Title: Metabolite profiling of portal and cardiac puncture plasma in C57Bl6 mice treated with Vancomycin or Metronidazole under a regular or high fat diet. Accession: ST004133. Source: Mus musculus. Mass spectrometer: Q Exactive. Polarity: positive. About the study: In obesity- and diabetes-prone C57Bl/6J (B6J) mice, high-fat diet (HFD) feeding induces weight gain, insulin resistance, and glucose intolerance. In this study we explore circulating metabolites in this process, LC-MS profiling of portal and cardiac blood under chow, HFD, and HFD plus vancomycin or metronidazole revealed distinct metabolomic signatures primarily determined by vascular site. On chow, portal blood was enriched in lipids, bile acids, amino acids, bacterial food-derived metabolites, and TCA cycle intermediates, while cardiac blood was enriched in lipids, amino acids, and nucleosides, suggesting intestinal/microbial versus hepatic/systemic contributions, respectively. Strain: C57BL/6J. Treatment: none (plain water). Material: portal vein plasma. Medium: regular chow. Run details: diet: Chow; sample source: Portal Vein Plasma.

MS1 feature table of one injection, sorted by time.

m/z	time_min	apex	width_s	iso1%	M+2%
140.999	0.34	1.9e6	2	-	-
100.111	0.35	2.7e6	2	6	-
204.047	0.35	1.8e6	1	7	-
186.195	0.35	5.1e5	2	-	-
184.180	0.35	4.9e5	2	-	-
212.211	0.35	4.8e5	2	16	-
188.211	0.35	3.9e5	2	-	-
104.106	0.35	3.6e5	1	-	-
187.216	0.35	2.5e5	2	-	-
153.138	0.35	2.1e5	2	-	-
758.560	0.35	2.1e5	1	49	-
80.947	0.35	2.0e5	3	-	-
72.080	0.35	1.9e5	2	-	-
118.085	0.35	1.9e5	1	-	-
171.184	0.35	2.0e6	2	11	-
199.216	0.35	1.7e6	2	13	2
242.257	0.35	1.4e6	2	15	-
240.241	0.35	1.3e6	2	14	-
141.138	0.35	1.1e6	2	9	-
111.091	0.35	7.8e5	2	-	-
118.122	0.35	6.9e5	2	-	-
87.091	0.35	4.1e5	1	-	-
216.242	0.35	3.9e5	2	15	-
156.149	0.35	3.5e5	2	-	-
130.158	0.35	3.1e5	2	-	-
157.169	0.35	2.4e5	2	-	-
244.273	0.35	2.4e5	1	-	-
114.065	0.35	2.3e5	6	-	-
328.230	0.35	2.1e5	5	-	-
144.137	0.36	2.2e6	2	9	-
240.179	0.36	1.1e6	15	-	-
284.204	0.36	6.7e5	7	-	-
212.073	0.36	3.5e5	2	-	-
88.075	0.36	3.4e5	2	-	-
116.106	0.36	3.2e5	5	-	-
186.980	0.36	2.9e5	64	-	-
101.119	0.36	2.3e5	2	-	-
86.096	0.37	3.5e5	2	-	-
135.101	0.38	4.2e5	8	-	-
100.075	0.39	2.5e5	35	-	-
196.153	0.40	5.9e5	29	12	-
163.132	0.44	9.7e5	12	-	-
296.043	0.45	5.4e5	20	-	-
135.101	0.51	3.5e5	1	-	-
86.096	0.54	3.6e5	10	-	-
114.091	0.55	2.5e5	25	-	-
130.060	0.58	3.0e5	10	-	-
130.060	0.60	3.3e5	2	-	-
171.148	0.61	5.7e5	8	-	-
79.021	0.65	9.3e5	6	-	-
171.148	0.65	5.6e5	2	-	-
135.101	0.68	3.2e5	9	-	-
74.096	0.69	2.8e6	4	-	-
144.981	0.69	4.7e5	2	-	-
146.979	0.69	3.1e5	2	-	-
171.148	0.70	5.8e5	4	-	-
171.148	0.76	6.0e5	15	-	-
74.096	0.77	1.8e6	3	-	-
135.101	0.78	3.1e5	3	-	-
130.060	0.86	4.9e5	8	-	-
135.101	0.86	3.1e5	4	-	-
85.039	0.86	2.2e5	23	-	-
74.096	0.88	1.1e6	2	-	-
79.021	0.88	9.5e5	41	-	-
223.987	0.92	4.6e5	35	-	-
173.077	0.92	3.2e5	18	-	-
184.984	0.93	5.6e5	65	-	-
130.060	0.95	4.9e5	5	-	-
177.038	0.98	6.2e5	6	6	-
194.065	0.98	4.8e5	6	7	-
171.148	0.98	6.4e5	11	-	-
271.058	0.98	4.3e5	6	17	-
255.063	0.99	1.2e6	6	17	-
351.014	0.99	2.4e5	7	-	-
266.031	0.99	2.4e5	7	11	-
323.056	1.00	3.2e5	6	18	5
243.100	1.01	5.6e5	6	-	-
223.073	1.02	8.0e5	6	8	6
340.082	1.02	4.9e5	7	19	-
154.049	1.02	3.6e5	7	8	-
335.019	1.02	2.3e5	7	18	-
209.058	1.02	2.3e5	6	7	-
206.047	1.03	3.3e5	6	-	-
144.981	1.04	3.2e5	1	-	-
111.020	1.04	2.4e5	28	-	-
146.979	1.04	2.1e5	1	-	-
264.052	1.05	3.9e5	7	-	-
133.051	1.05	2.7e5	8	-	-
250.036	1.06	8.7e5	7	-	-
280.046	1.06	2.5e5	8	10	-
288.015	1.07	3.7e5	7	10	-
202.052	1.08	2.1e5	7	-	-
130.060	1.09	4.1e5	5	-	-
370.352	1.09	2.1e5	6	15	-
151.096	1.10	1.8e6	49	-	-
250.986	1.10	1.3e6	19	-	-
282.008	1.10	6.1e5	7	9	10
168.122	1.10	4.3e5	46	-	-
369.349	1.11	7.7e5	6	-	-
162.054	1.11	5.2e5	7	9	-
85.039	1.16	2.3e5	17	-	-
473.954	1.18	2.6e5	4	-	-
130.060	1.19	5.2e5	6	-	-
196.125	1.19	2.3e5	70	-	-
519.012	1.19	2.2e5	4	-	-
241.002	1.20	6.8e5	6	-	-
135.101	1.22	2.7e5	3	-	-
171.148	1.23	5.9e5	4	-	-
130.060	1.23	5.6e5	2	5	-
74.096	1.23	8.5e5	11	-	-
212.148	1.23	1.9e5	70	-	-
144.981	1.24	2.2e5	10	-	-
256.174	1.25	4.1e5	72	-	-
195.122	1.27	2.6e6	72	-	-
130.060	1.29	5.8e5	6	-	-
296.043	1.29	3.9e5	10	-	-
85.039	1.29	2.6e5	7	-	-
173.077	1.30	2.8e5	7	8	-
114.986	1.31	3.4e5	1	-	-
85.039	1.31	2.6e5	3	4	-
239.147	1.32	9.4e5	73	-	-
130.060	1.33	4.8e5	2	-	-
116.984	1.34	5.1e5	2	-	-
217.103	1.34	2.8e5	7	-	-
140.106	1.38	2.3e5	63	-	-
310.887	1.39	8.7e5	6	-	-
312.885	1.39	8.6e5	6	-	-
114.986	1.39	7.8e5	6	-	-
508.788	1.39	4.5e5	6	-	-
409.837	1.39	2.8e5	6	-	-
314.883	1.39	2.7e5	6	-	-
504.792	1.39	2.3e5	5	-	-
116.984	1.40	8.2e5	5	-	-
506.790	1.40	4.6e5	6	-	-
130.060	1.40	3.9e5	4	-	-
308.889	1.40	3.0e5	6	-	-
510.786	1.40	2.3e5	6	-	-
131.533	1.41	2.3e5	24	-	-
171.148	1.41	4.7e5	1	-	-
111.020	1.42	2.2e5	4	-	-
114.986	1.44	2.8e5	2	-	-
74.096	1.47	4.5e5	11	-	-
295.224	1.50	3.4e5	7	22	-
367.333	1.53	3.1e5	7	-	-
688.596	1.53	5.4e5	7	49	-
610.179	1.53	3.9e5	4	58	38
776.224	1.53	3.8e5	3	72	54
532.436	1.53	3.6e5	5	36	-
690.612	1.54	1.9e6	7	52	-
714.612	1.54	1.7e6	7	53	15
680.474	1.54	1.4e6	5	48	12
682.534	1.54	1.1e6	5	47	-
634.535	1.54	8.3e5	5	46	-
636.551	1.54	7.8e5	5	42	-
684.549	1.54	5.7e5	5	48	20
702.206	1.54	5.6e5	3	61	55
658.535	1.54	4.4e5	5	45	-
656.520	1.54	4.3e5	5	59	-
219.173	1.54	3.3e5	5	-	-
337.271	1.54	2.7e5	5	22	-
626.210	1.54	2.3e5	4	48	-
610.535	1.54	2.3e5	5	-	-
632.520	1.54	2.1e5	6	45	-
638.566	1.54	2.1e5	5	43	12
708.505	1.54	2.0e5	5	48	10
536.162	1.54	6.9e5	4	42	31
621.305	1.54	4.4e5	5	42	9
516.424	1.54	3.3e5	5	31	-
638.331	1.55	5.6e5	5	38	12
628.189	1.56	7.0e5	3	55	42
86.096	1.56	3.0e5	2	-	-
692.619	1.56	2.6e5	7	-	-
666.613	1.57	6.2e5	7	49	-
682.357	1.57	3.0e5	4	43	10
144.981	1.57	2.4e5	2	-	-
554.172	1.57	6.8e5	3	43	32
447.344	1.57	6.1e5	4	32	7
576.461	1.57	3.0e5	3	34	-
371.313	1.57	2.3e5	7	26	-
637.300	1.58	1.4e6	5	36	8
371.098	1.58	1.0e6	4	27	19
548.298	1.58	4.6e5	4	36	-
419.313	1.58	4.1e5	5	28	-
488.391	1.58	2.6e5	6	-	-
531.271	1.58	4.9e5	3	43	-
393.203	1.58	2.7e5	4	20	-
223.062	1.59	4.6e5	5	-	-
363.250	1.59	3.9e5	4	24	-
758.497	1.59	2.3e5	5	-	-
445.117	1.59	2.2e5	5	39	-
202.016	1.59	3.5e5	3	-	-
463.127	1.59	3.1e5	3	35	24
377.226	1.60	3.8e5	4	19	-
403.230	1.60	2.7e5	5	-	-
475.376	1.60	1.9e5	5	30	-
172.114	1.61	1.2e6	6	9	-
420.329	1.61	6.7e5	4	24	-
460.360	1.61	6.5e5	3	31	-
297.080	1.61	2.7e5	4	-	-
546.398	1.61	2.2e5	4	-	-
632.431	1.61	1.9e5	5	43	-
558.396	1.61	1.5e6	3	34	-
544.381	1.61	1.2e6	4	33	-
746.498	1.61	3.8e5	3	45	-
429.319	1.61	3.4e5	3	-	-
474.376	1.61	3.2e5	4	-	-
437.284	1.61	2.6e5	3	25	-
572.412	1.61	2.5e5	4	43	-
353.118	1.61	2.4e5	4	-	-
443.334	1.61	2.4e5	3	-	-
458.344	1.61	2.3e5	3	29	-
415.302	1.62	2.6e6	4	20	3
446.344	1.62	5.9e5	4	-	-
397.292	1.62	5.8e5	4	22	-
337.141	1.62	3.9e5	3	19	-
732.483	1.62	3.8e5	4	48	-
281.245	1.62	3.2e5	6	22	-
501.375	1.62	2.8e5	3	-	-
444.328	1.62	2.3e5	3	-	-
519.370	1.62	2.1e5	5	-	-
718.467	1.62	2.9e6	3	41	10
149.022	1.62	5.9e5	6	9	-
418.314	1.62	5.8e5	4	-	-
300.199	1.62	3.8e5	75	-	-
204.086	1.62	3.4e5	7	-	-
723.423	1.62	2.7e5	3	43	-
251.045	1.62	2.5e5	4	-	-
220.135	1.62	2.2e5	3	-	-
744.483	1.62	2.0e5	5	38	-
516.350	1.63	1.7e6	4	28	-
430.313	1.63	1.5e6	3	26	-
227.199	1.63	7.6e5	5	16	-
413.287	1.63	7.3e5	4	21	-
556.271	1.63	7.1e5	3	27	-
279.157	1.63	6.2e5	3	18	-
590.386	1.63	5.8e5	4	-	-
150.054	1.63	5.7e5	3	-	-
401.287	1.63	4.0e5	4	-	-
518.402	1.63	3.8e5	3	38	-
512.282	1.63	3.6e5	2	42	-
730.467	1.63	2.6e5	5	-	-
535.321	1.63	2.5e5	3	34	-
205.085	1.63	2.1e5	3	-	-
313.141	1.63	1.9e5	4	-	-
489.208	1.63	1.9e5	3	-	-
182.080	1.63	1.5e6	3	8	-
506.235	1.63	1.3e6	3	31	7
704.452	1.63	9.0e5	4	40	11
790.524	1.63	7.5e5	4	-	-
695.391	1.63	2.7e5	3	41	-
289.235	1.63	2.5e5	3	-	-
171.137	1.63	2.2e5	5	-	-
163.074	1.63	1.4e6	3	13	-
716.452	1.63	6.1e5	3	41	-
299.256	1.63	4.2e5	5	-	-
116.052	1.63	3.9e5	4	-	-
668.250	1.63	3.0e5	3	37	-
360.178	1.63	2.8e5	3	-	-
473.344	1.63	2.0e5	3	-	-
343.151	1.64	6.4e5	3	22	-
490.371	1.64	5.0e5	4	37	-
269.097	1.64	2.7e5	3	-	-
387.307	1.64	2.5e5	3	-	-
690.436	1.64	2.6e6	3	38	10
404.298	1.64	1.4e6	4	25	-
416.297	1.64	8.5e5	2	30	-
518.366	1.64	6.8e5	5	-	-
321.164	1.64	6.1e5	3	15	-
387.271	1.64	5.4e5	3	-	-
688.420	1.64	5.2e5	3	36	-
164.033	1.64	4.3e5	3	-	-
791.527	1.64	3.7e5	4	32	-
702.436	1.64	3.4e5	4	43	-
445.364	1.64	3.3e5	9	-	-
399.271	1.64	3.2e5	3	-	-
562.355	1.64	3.2e5	5	38	-
414.225	1.64	3.2e5	3	-	-
618.416	1.64	2.8e5	5	43	-
385.328	1.64	2.6e5	3	-	-
371.240	1.64	2.3e5	2	-	-
488.354	1.64	2.0e5	4	-	-
504.278	1.64	1.9e5	3	-	-
662.406	1.65	1.8e6	3	-	-
446.307	1.65	1.6e6	5	27	-
676.420	1.65	1.5e6	3	41	11
531.404	1.65	1.5e6	3	30	-
762.492	1.65	9.8e5	3	49	12
199.168	1.65	6.9e5	4	15	-
402.281	1.65	6.7e5	3	25	-
749.480	1.65	6.2e5	4	24	-
376.266	1.65	5.5e5	3	19	-
443.309	1.65	5.3e5	3	24	-
264.052	1.65	5.3e5	3	-	-
184.096	1.65	4.4e5	3	-	-
604.402	1.65	4.3e5	5	34	-
442.168	1.65	3.9e5	4	-	-
388.265	1.65	3.4e5	4	-	-
620.487	1.65	2.3e5	4	-	-
330.261	1.65	2.3e5	6	-	-
297.240	1.65	2.1e5	5	-	-
501.339	1.65	2.0e5	4	-	-
734.270	1.65	1.9e5	3	-	-
390.282	1.65	6.3e5	3	-	-
359.240	1.65	5.7e5	3	14	-
373.256	1.65	5.4e5	3	17	-
269.245	1.65	2.5e5	4	-	-
225.183	1.65	2.4e5	5	-	-
487.323	1.66	3.8e5	3	-	-
674.405	1.66	2.5e5	4	37	-
748.476	1.66	1.4e6	3	-	-
303.229	1.66	1.1e6	3	25	-
648.390	1.66	9.4e5	4	35	10
504.351	1.66	8.6e5	4	29	-
663.409	1.66	6.4e5	3	31	-
223.168	1.66	5.4e5	5	-	-
455.297	1.66	4.5e5	3	25	-
279.230	1.66	4.1e5	7	-	-
578.255	1.66	3.4e5	5	36	-
604.437	1.66	3.1e5	4	36	-
460.322	1.66	2.7e5	7	35	-
474.338	1.66	2.4e5	5	-	-
452.334	1.66	2.1e5	2	-	-
495.290	1.66	2.1e5	2	-	-
473.308	1.67	1.9e6	3	-	-
690.612	1.67	1.3e6	4	-	-
559.380	1.67	6.6e5	3	37	-
734.462	1.67	6.0e5	4	45	-
606.472	1.67	5.8e5	4	40	-
590.422	1.67	5.7e5	4	33	-
460.295	1.67	3.7e5	1	-	-
285.092	1.67	2.8e5	4	-	-
541.370	1.67	2.7e5	4	33	-
660.390	1.67	2.6e5	4	35	-
481.274	1.67	2.2e5	3	-	-
319.224	1.67	2.0e5	5	-	-
165.090	1.67	2.0e5	4	-	-
666.613	1.67	8.5e5	3	50	-
634.374	1.67	8.4e5	3	32	11
86.096	1.67	6.3e5	1	-	-
720.446	1.67	4.4e5	4	46	-
662.477	1.67	2.2e5	3	-	-
614.238	1.67	2.1e5	5	-	-
567.346	1.67	2.1e5	3	-	-
476.319	1.68	2.6e6	4	30	6
562.391	1.68	2.4e6	4	29	8
459.292	1.68	2.0e6	4	-	-
467.258	1.68	1.8e6	3	22	-
383.364	1.68	1.4e6	2	34	-
502.240	1.68	6.7e5	4	-	-
691.615	1.68	6.1e5	3	-	-
175.147	1.68	2.6e5	4	-	-
243.209	1.68	2.2e5	2	-	-
223.987	1.68	7.1e5	5	-	-
397.380	1.68	6.7e5	2	31	-
545.365	1.68	6.4e5	4	-	-
441.281	1.68	5.5e5	4	-	-
527.354	1.68	3.3e5	3	29	-
161.131	1.68	3.2e5	3	-	-
135.116	1.68	3.2e5	3	-	-
265.178	1.68	3.0e5	8	-	-
569.304	1.68	2.5e5	2	-	-
639.402	1.68	2.5e5	4	43	-
634.447	1.69	1.8e6	5	33	9
620.359	1.69	5.4e5	4	35	-
706.430	1.69	2.6e5	6	58	-
381.348	1.69	2.5e5	2	-	-
147.116	1.69	2.0e5	2	-	-
391.281	1.69	1.7e6	3	27	-
373.271	1.69	9.3e5	3	31	-
432.266	1.69	8.6e5	2	-	-
354.248	1.69	3.4e5	3	-	-
692.415	1.69	2.3e5	4	-	-
367.333	1.69	2.1e5	4	-	-
503.244	1.69	2.1e5	3	-	-
302.230	1.69	2.0e5	4	-	-
539.316	1.70	6.6e5	4	42	-
453.243	1.70	3.3e5	4	-	-
355.260	1.70	2.2e5	2	-	-
648.462	1.70	2.0e5	4	-	-
517.334	1.70	2.2e6	4	-	-
606.344	1.70	3.6e5	3	31	-
440.230	1.70	1.9e5	3	-	-
499.323	1.71	1.4e6	4	34	-
353.245	1.71	1.3e6	3	-	-
334.220	1.71	1.1e6	5	20	-
317.193	1.71	1.1e6	5	17	-
592.328	1.71	2.8e5	2	-	-
488.318	1.71	2.1e6	6	31	-
474.303	1.71	1.8e6	5	31	-
413.250	1.71	1.5e6	3	27	-
458.271	1.71	1.2e6	2	-	-
448.323	1.71	9.8e5	3	27	-
418.276	1.71	5.7e5	7	-	-
620.431	1.71	4.5e5	4	34	-
646.535	1.71	3.9e5	2	52	-
320.204	1.71	3.6e5	6	-	-
399.235	1.72	2.2e6	3	29	-
546.360	1.72	6.8e5	5	31	-
345.224	1.72	5.2e5	7	-	-
449.146	1.72	2.4e5	3	-	-
